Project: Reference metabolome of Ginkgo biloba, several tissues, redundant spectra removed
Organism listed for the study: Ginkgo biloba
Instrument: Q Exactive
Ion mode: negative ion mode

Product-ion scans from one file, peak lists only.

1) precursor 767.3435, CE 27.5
s [over 30%] at m/z 151.0390, 136.0154, 357.1347.
m [5 to 30%] at m/z 409.2021, 121.0282.
w [up to 5%] at m/z 342.1111, 327.1246, 122.0360, 59.0124, 109.0281.

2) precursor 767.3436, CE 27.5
s [over 30%] at m/z 151.0390, 136.0154, 357.1345.
m [5 to 30%] at m/z 409.2019, 342.1111.
w [up to 5%] at m/z 327.1241, 121.0281, 122.0363, 137.0230, 109.0281.

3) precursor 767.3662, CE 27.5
s [over 30%] at m/z 154.9975.
m [5 to 30%] at m/z 83.0124, 577.3715, 611.3602, 55.0174.
w [up to 5%] at m/z 96.9587, 368.2319, 200.1389, 59.0124, 705.5503.

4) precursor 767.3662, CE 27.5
s [over 30%] at m/z 154.9975.
m [5 to 30%] at m/z 83.0124, 577.3715, 611.3602, 55.0174.
w [up to 5%] at m/z 96.9587, 368.2319, 200.1389, 59.0124, 705.5503.

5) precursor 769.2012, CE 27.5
s [over 30%] at m/z 425.0879, 125.0231, 177.0185, 87.0073, 407.0775, 175.0603, 289.0718, 593.1281, 115.0387, 85.0280.

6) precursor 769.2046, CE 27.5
s [over 30%] at m/z 87.0073, 709.1844, 85.0281, 175.0239, 113.0230, 97.0281.
m [5 to 30%] at m/z 59.0124, 217.0349, 71.0124, 199.0243.

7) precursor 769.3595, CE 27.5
s [over 30%] at m/z 329.1396, 160.0520, 175.0757.
m [5 to 30%] at m/z 409.2024, 178.0623, 161.0598, 159.0441, 177.0547, 121.0285, 150.0308.

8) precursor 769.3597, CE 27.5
s [over 30%] at m/z 329.1396, 160.0520, 175.0755, 409.2028.
m [5 to 30%] at m/z 178.0622, 159.0444, 161.0601, 177.0552, 162.0311, 163.0387.

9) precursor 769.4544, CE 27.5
s [over 30%] at m/z 577.3723, 611.3601, 368.2305.
m [5 to 30%] at m/z 200.1396, 281.1980, 165.1025, 182.1288, 115.0863, 299.2087, 268.2034.

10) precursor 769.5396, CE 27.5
s [over 30%] at m/z 329.2852, 373.2749.
m [5 to 30%] at m/z 769.5414, 119.0489.
w [up to 5%] at m/z 330.2878, 121.0282, 106.0412, 374.2749, 63.9970, 189.1286.

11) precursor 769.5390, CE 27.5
s [over 30%] at m/z 329.2851, 373.2749.
m [5 to 30%] at m/z 769.5399, 119.0489.
w [up to 5%] at m/z 121.0283, 330.2880, 106.0411.

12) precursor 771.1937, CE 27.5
s [over 30%] at m/z 305.0669, 125.0231, 177.0185, 137.0232.
m [5 to 30%] at m/z 585.1409, 287.0928, 179.0341, 165.0184, 167.0341, 139.0390.
